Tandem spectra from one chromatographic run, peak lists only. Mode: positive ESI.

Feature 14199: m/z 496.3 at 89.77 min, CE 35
<peaks>
184.0[463]
440.3[42]
478.3[1000]
</peaks>

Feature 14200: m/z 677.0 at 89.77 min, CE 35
<peaks>
195.1[612]
267.2[713]
363.0[506]
442.5[662]
514.3[1000]
530.4[905]
549.5[571]
578.7[886]
602.6[751]
607.2[603]
609.3[538]
641.2[910]
658.0[798]
659.7[589]
</peaks>

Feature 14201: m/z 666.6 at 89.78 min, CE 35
<peaks>
290.5[79]
295.1[65]
332.3[60]
337.3[67]
346.6[131]
424.1[62]
426.3[59]
505.5[71]
593.5[65]
603.3[57]
607.3[61]
631.3[354]
644.3[66]
649.5[1000]
</peaks>

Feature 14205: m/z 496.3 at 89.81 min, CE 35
<peaks>
184.1[486]
478.4[1000]
</peaks>

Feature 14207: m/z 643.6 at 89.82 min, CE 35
<peaks>
241.4[72]
335.3[1000]
336.4[301]
353.3[65]
356.2[76]
371.8[74]
414.9[98]
425.5[65]
471.7[155]
585.7[73]
597.1[67]
607.5[147]
609.6[84]
625.3[477]
</peaks>

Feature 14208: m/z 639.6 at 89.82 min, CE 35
<peaks>
322.1[112]
341.3[127]
371.1[212]
387.1[136]
389.2[1000]
406.9[209]
535.2[116]
579.3[189]
597.8[267]
602.8[191]
609.2[195]
611.5[355]
621.4[907]
622.2[140]
</peaks>

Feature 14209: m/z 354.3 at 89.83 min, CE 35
<peaks>
267.0[34]
295.2[72]
313.2[1000]
331.1[347]
336.3[161]
</peaks>

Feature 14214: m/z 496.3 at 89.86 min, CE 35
<peaks>
184.0[425]
478.4[1000]
</peaks>

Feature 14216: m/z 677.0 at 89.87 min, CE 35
<peaks>
215.5[302]
322.5[376]
325.0[278]
367.0[399]
405.3[272]
456.2[262]
535.2[410]
561.5[256]
622.4[260]
643.8[340]
649.2[245]
656.4[334]
658.6[1000]
659.3[761]
</peaks>

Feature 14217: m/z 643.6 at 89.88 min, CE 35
<peaks>
268.4[296]
279.1[211]
334.4[196]
335.4[536]
336.5[194]
447.2[186]
463.5[285]
491.2[201]
501.3[240]
529.2[207]
575.2[339]
607.3[409]
610.0[366]
625.3[1000]
</peaks>

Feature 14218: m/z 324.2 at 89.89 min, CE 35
<peaks>
212.0[33]
268.1[1000]
</peaks>

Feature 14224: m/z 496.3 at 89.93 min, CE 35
<peaks>
184.0[422]
185.1[72]
478.6[179]
479.4[1000]
</peaks>

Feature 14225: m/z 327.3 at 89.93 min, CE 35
<peaks>
128.9[53]
214.2[44]
228.2[38]
250.3[63]
282.1[66]
292.2[54]
296.9[40]
310.2[1000]
</peaks>

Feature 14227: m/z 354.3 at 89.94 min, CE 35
<peaks>
295.1[56]
312.7[142]
313.3[1000]
331.0[431]
336.2[125]
</peaks>

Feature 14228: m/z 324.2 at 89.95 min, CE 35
<peaks>
212.0[41]
268.2[1000]
</peaks>

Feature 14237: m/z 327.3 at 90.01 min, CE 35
<peaks>
128.9[34]
214.1[59]
228.1[57]
249.7[44]
250.4[45]
282.3[72]
292.2[84]
297.2[46]
310.3[1000]
</peaks>

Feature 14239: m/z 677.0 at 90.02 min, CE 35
<peaks>
215.2[174]
310.4[206]
335.2[301]
432.2[183]
463.3[176]
478.8[181]
577.2[167]
608.8[181]
630.3[184]
631.1[167]
633.4[245]
640.9[183]
658.8[1000]
659.7[259]
</peaks>

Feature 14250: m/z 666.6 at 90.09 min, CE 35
<peaks>
254.9[379]
335.4[817]
415.2[388]
463.4[617]
505.7[412]
538.2[461]
579.3[729]
585.6[398]
603.1[375]
605.2[298]
610.7[454]
631.3[516]
635.2[552]
648.4[1000]
</peaks>

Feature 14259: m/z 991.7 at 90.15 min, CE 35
<peaks>
478.4[430]
496.3[1000]
510.4[91]
599.2[106]
</peaks>

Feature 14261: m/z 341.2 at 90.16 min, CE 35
<peaks>
305.2[40]
323.2[1000]
</peaks>

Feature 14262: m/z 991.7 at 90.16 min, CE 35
<peaks>
478.3[382]
479.3[210]
496.2[1000]
497.3[528]
510.6[109]
511.5[44]
599.2[98]
600.2[51]
</peaks>

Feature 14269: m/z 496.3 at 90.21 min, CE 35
<peaks>
184.0[353]
478.3[1000]
</peaks>

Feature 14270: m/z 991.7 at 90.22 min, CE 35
<peaks>
478.4[359]
496.3[1000]
510.4[91]
599.3[104]
</peaks>

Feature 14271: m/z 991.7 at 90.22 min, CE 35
<peaks>
478.3[374]
479.3[158]
496.3[1000]
497.4[450]
510.5[72]
599.3[85]
600.4[41]
</peaks>

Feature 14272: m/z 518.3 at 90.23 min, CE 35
<peaks>
183.9[56]
431.2[129]
459.4[1000]
487.3[218]
500.4[70]
</peaks>

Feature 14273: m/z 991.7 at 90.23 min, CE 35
<peaks>
421.1[33]
478.3[366]
479.4[213]
480.4[93]
496.2[875]
497.3[1000]
498.4[459]
511.5[42]
598.9[46]
600.3[74]
601.3[52]
</peaks>

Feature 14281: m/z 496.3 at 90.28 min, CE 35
<peaks>
184.0[348]
478.3[1000]
</peaks>

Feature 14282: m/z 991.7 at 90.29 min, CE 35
<peaks>
478.3[390]
496.3[1000]
510.4[79]
599.4[94]
</peaks>

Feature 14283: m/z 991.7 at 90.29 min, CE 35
<peaks>
478.4[422]
479.4[134]
496.3[1000]
497.3[351]
510.3[73]
511.4[33]
599.2[96]
600.3[31]
</peaks>

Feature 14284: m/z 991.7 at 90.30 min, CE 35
<peaks>
478.3[330]
479.5[538]
480.4[221]
496.3[787]
497.4[1000]
498.4[459]
510.4[108]
511.5[54]
599.3[79]
600.4[94]
601.4[56]
</peaks>

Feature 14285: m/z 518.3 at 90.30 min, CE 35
<peaks>
296.3[42]
459.2[1000]
487.3[102]
500.3[88]
</peaks>

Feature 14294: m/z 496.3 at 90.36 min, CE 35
<peaks>
183.9[331]
478.4[1000]
</peaks>

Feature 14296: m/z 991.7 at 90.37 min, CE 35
<peaks>
478.4[281]
479.4[371]
480.4[116]
496.3[787]
497.3[1000]
498.3[399]
510.3[57]
511.3[76]
599.2[58]
600.2[96]
601.3[52]
</peaks>

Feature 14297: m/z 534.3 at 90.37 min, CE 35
<peaks>
184.1[35]
258.4[56]
284.4[32]
342.6[35]
380.4[36]
471.3[32]
475.3[1000]
516.4[234]
517.4[157]
</peaks>

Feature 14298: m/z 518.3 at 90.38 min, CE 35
<peaks>
431.3[59]
459.3[1000]
487.2[181]
500.4[31]
</peaks>

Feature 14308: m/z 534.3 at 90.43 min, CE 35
<peaks>
184.1[31]
238.0[31]
258.5[41]
282.5[43]
475.2[1000]
480.8[38]
516.4[256]
</peaks>

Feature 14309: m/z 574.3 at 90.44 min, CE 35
<peaks>
182.0[58]
184.9[117]
203.0[39]
244.0[59]
262.1[1000]
313.3[43]
556.4[240]
</peaks>

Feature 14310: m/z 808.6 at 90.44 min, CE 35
<peaks>
313.4[58]
419.3[113]
496.4[1000]
</peaks>

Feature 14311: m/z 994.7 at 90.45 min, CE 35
<peaks>
478.4[276]
479.5[495]
480.4[233]
481.4[93]
496.3[579]
497.3[777]
498.3[1000]
499.5[353]
511.4[72]
512.6[51]
599.7[84]
600.5[83]
601.4[98]
682.5[47]
</peaks>

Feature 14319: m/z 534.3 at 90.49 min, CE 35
<peaks>
184.1[47]
282.4[31]
475.3[1000]
513.0[33]
516.3[179]
517.3[59]
</peaks>

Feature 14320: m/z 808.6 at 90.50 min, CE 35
<peaks>
313.2[72]
419.3[126]
496.3[1000]
</peaks>

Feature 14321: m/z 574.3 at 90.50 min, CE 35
<peaks>
181.9[60]
184.9[100]
202.9[30]
244.1[46]
262.1[1000]
313.2[40]
555.7[41]
556.3[178]
</peaks>

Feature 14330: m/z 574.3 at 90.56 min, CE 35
<peaks>
182.1[66]
184.9[96]
244.1[98]
262.0[1000]
556.3[316]
</peaks>

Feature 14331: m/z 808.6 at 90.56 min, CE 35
<peaks>
313.3[94]
419.2[152]
496.3[1000]
</peaks>

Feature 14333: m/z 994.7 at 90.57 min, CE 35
<peaks>
443.5[67]
478.4[229]
479.4[183]
480.4[457]
481.4[105]
496.5[586]
497.4[1000]
498.4[719]
499.4[137]
512.6[87]
513.6[67]
599.8[86]
601.0[80]
935.5[75]
</peaks>

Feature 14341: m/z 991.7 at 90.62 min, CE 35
<peaks>
478.4[417]
496.3[1000]
510.3[89]
599.2[91]
</peaks>

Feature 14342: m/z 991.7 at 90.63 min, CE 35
<peaks>
478.3[329]
479.4[216]
496.3[1000]
497.4[493]
510.4[72]
511.3[38]
599.2[93]
600.3[35]
</peaks>

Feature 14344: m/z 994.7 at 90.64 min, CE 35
<peaks>
478.4[260]
479.4[267]
480.3[359]
481.4[58]
496.4[720]
497.3[1000]
498.3[711]
499.4[255]
510.5[56]
512.2[84]
599.8[38]
600.4[39]
601.4[116]
</peaks>

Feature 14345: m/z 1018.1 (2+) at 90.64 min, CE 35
<peaks>
496.4[255]
510.4[46]
522.5[91]
523.4[39]
550.3[44]
877.6[36]
991.5[792]
1044.5[1000]
1045.5[37]
1437.6[49]
1539.0[147]
1540.4[286]
1932.2[416]
1933.0[158]
</peaks>

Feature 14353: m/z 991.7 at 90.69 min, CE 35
<peaks>
478.4[366]
496.3[1000]
510.3[71]
599.4[103]
</peaks>

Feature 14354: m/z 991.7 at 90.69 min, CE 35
<peaks>
478.4[414]
479.4[72]
496.3[1000]
497.4[228]
510.3[71]
599.2[111]
</peaks>

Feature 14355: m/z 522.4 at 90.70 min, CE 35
<peaks>
184.0[1000]
478.4[48]
504.4[531]
</peaks>

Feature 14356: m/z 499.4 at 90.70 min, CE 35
<peaks>
184.1[142]
185.0[98]
186.0[108]
187.1[33]
479.3[79]
480.8[83]
481.4[1000]
</peaks>

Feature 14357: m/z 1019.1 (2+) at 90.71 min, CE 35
<peaks>
478.3[77]
479.5[99]
496.3[315]
497.4[160]
522.5[93]
653.1[109]
991.2[434]
992.2[503]
1044.5[559]
1045.5[524]
1540.6[557]
1541.7[101]
1932.8[1000]
1933.7[332]
</peaks>

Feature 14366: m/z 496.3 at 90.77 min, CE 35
<peaks>
184.0[358]
478.3[1000]
</peaks>

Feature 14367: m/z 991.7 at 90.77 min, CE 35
<peaks>
478.4[403]
496.3[1000]
510.3[91]
599.4[98]
</peaks>

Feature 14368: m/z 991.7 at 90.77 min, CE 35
<peaks>
478.4[419]
479.4[86]
496.3[1000]
497.4[227]
510.4[64]
599.2[89]
</peaks>

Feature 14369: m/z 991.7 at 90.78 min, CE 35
<peaks>
478.3[411]
479.4[389]
480.4[64]
496.3[964]
497.3[1000]
498.4[237]
510.4[40]
511.3[53]
599.2[65]
600.2[115]
601.2[31]
</peaks>

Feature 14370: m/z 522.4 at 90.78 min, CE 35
<peaks>
184.0[1000]
504.4[631]
</peaks>

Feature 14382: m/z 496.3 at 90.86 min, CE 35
<peaks>
183.9[356]
478.4[1000]
</peaks>

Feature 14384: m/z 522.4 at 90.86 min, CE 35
<peaks>
184.0[1000]
504.4[566]
</peaks>

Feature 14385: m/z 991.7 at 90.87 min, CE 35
<peaks>
478.4[303]
479.4[401]
480.5[141]
496.4[884]
497.4[1000]
498.3[340]
510.3[55]
511.4[56]
599.4[57]
600.3[121]
601.2[35]
934.4[31]
</peaks>

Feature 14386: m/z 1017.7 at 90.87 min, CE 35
<peaks>
478.3[442]
496.3[1000]
504.5[320]
510.4[123]
522.2[711]
522.8[31]
536.0[51]
625.3[104]
679.3[69]
795.9[57]
958.6[60]
991.5[123]
</peaks>

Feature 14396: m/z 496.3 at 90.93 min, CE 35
<peaks>
184.0[333]
478.4[1000]
</peaks>

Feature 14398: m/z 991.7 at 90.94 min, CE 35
<peaks>
478.3[317]
479.4[355]
480.5[47]
496.3[765]
497.3[1000]
498.4[307]
510.4[54]
511.4[78]
599.3[74]
600.2[93]
601.3[35]
</peaks>

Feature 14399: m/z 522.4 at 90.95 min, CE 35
<peaks>
183.9[1000]
185.0[186]
478.4[119]
504.5[122]
505.4[684]
</peaks>

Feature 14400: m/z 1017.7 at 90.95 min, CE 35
<peaks>
478.5[284]
496.3[1000]
504.4[236]
510.4[33]
522.2[663]
625.3[171]
679.3[76]
958.2[61]
</peaks>

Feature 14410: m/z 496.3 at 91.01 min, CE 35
<peaks>
184.0[377]
185.1[79]
478.5[308]
479.4[1000]
</peaks>

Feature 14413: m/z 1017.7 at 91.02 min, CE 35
<peaks>
478.4[337]
496.3[1000]
504.4[344]
510.4[91]
522.2[701]
536.3[33]
625.4[119]
679.3[92]
958.4[72]
</peaks>

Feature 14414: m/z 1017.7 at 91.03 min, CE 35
<peaks>
478.3[505]
479.4[276]
496.3[1000]
497.4[728]
504.4[476]
505.4[164]
510.3[107]
511.4[73]
522.2[712]
523.3[433]
536.3[77]
625.4[146]
680.2[71]
991.3[329]
</peaks>

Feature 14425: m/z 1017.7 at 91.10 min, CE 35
<peaks>
478.4[411]
479.5[140]
496.3[1000]
497.4[349]
504.4[207]
505.4[125]
510.4[78]
511.3[66]
522.3[781]
523.3[277]
536.3[67]
625.4[64]
680.3[51]
991.3[172]
</peaks>

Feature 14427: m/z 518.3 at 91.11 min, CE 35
<peaks>
431.1[91]
459.2[1000]
487.2[184]
</peaks>

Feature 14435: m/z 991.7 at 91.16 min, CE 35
<peaks>
478.4[419]
496.3[1000]
510.5[69]
599.3[119]
</peaks>

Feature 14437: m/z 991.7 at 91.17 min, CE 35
<peaks>
478.3[524]
479.4[237]
496.3[1000]
497.4[543]
510.5[75]
511.4[39]
599.4[97]
600.4[64]
</peaks>

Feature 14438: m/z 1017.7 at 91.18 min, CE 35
<peaks>
478.4[245]
479.5[172]
496.3[1000]
497.3[469]
504.4[286]
505.4[80]
510.4[82]
522.3[593]
523.3[289]
537.4[53]
625.2[97]
626.3[69]
679.3[58]
958.9[121]
</peaks>

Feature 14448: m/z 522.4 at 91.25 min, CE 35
<peaks>
184.0[1000]
504.4[584]
</peaks>

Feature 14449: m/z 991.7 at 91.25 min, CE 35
<peaks>
478.3[351]
496.3[1000]
510.3[49]
599.3[75]
697.3[87]
932.5[31]
</peaks>

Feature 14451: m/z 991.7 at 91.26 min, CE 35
<peaks>
478.4[420]
479.4[130]
496.3[1000]
497.4[532]
510.5[107]
599.2[140]
600.3[58]
</peaks>

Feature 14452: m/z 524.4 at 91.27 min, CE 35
<peaks>
184.0[921]
184.9[330]
186.0[280]
478.4[44]
496.3[50]
504.5[47]
506.3[1000]
</peaks>

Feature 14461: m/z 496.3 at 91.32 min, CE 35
<peaks>
184.0[336]
478.4[1000]
</peaks>

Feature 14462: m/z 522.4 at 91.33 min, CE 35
<peaks>
184.0[1000]
504.4[591]
</peaks>

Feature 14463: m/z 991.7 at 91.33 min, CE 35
<peaks>
478.3[311]
496.3[1000]
510.4[68]
599.2[132]
697.4[61]
</peaks>

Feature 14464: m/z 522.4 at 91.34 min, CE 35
<peaks>
184.0[1000]
185.0[450]
186.0[271]
478.5[36]
505.4[82]
506.4[972]
</peaks>

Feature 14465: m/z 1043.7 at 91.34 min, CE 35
<peaks>
504.4[314]
522.4[1000]
536.6[91]
705.4[282]
779.7[87]
</peaks>

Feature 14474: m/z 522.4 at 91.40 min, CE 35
<peaks>
184.0[1000]
504.3[586]
</peaks>

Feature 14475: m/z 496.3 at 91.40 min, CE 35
<peaks>
184.0[313]
478.3[1000]
</peaks>

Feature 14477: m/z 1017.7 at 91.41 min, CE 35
<peaks>
478.4[458]
496.4[1000]
504.3[231]
510.4[127]
522.3[729]
536.4[40]
625.2[121]
679.3[76]
958.3[41]
</peaks>

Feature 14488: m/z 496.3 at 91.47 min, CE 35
<peaks>
184.0[346]
478.3[1000]
</peaks>

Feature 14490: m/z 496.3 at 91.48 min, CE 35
<peaks>
183.9[271]
185.1[70]
478.7[172]
479.4[1000]
</peaks>

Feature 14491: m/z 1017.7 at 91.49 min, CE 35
<peaks>
478.3[627]
496.4[1000]
504.3[394]
522.3[811]
625.5[113]
679.3[82]
</peaks>

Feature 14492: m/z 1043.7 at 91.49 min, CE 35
<peaks>
504.5[460]
522.3[1000]
536.4[85]
705.4[134]
984.6[39]
</peaks>

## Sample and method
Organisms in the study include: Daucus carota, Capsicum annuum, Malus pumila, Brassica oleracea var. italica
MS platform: LTQ-FT (Thermo Fisher Scientific)
Sample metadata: tissue: fruit; organism: Cucurbita maxima; isolate: KDRI2022_SE62_KP014
Project: LC-MS analysis of 15 vegetables and fruits
Accession: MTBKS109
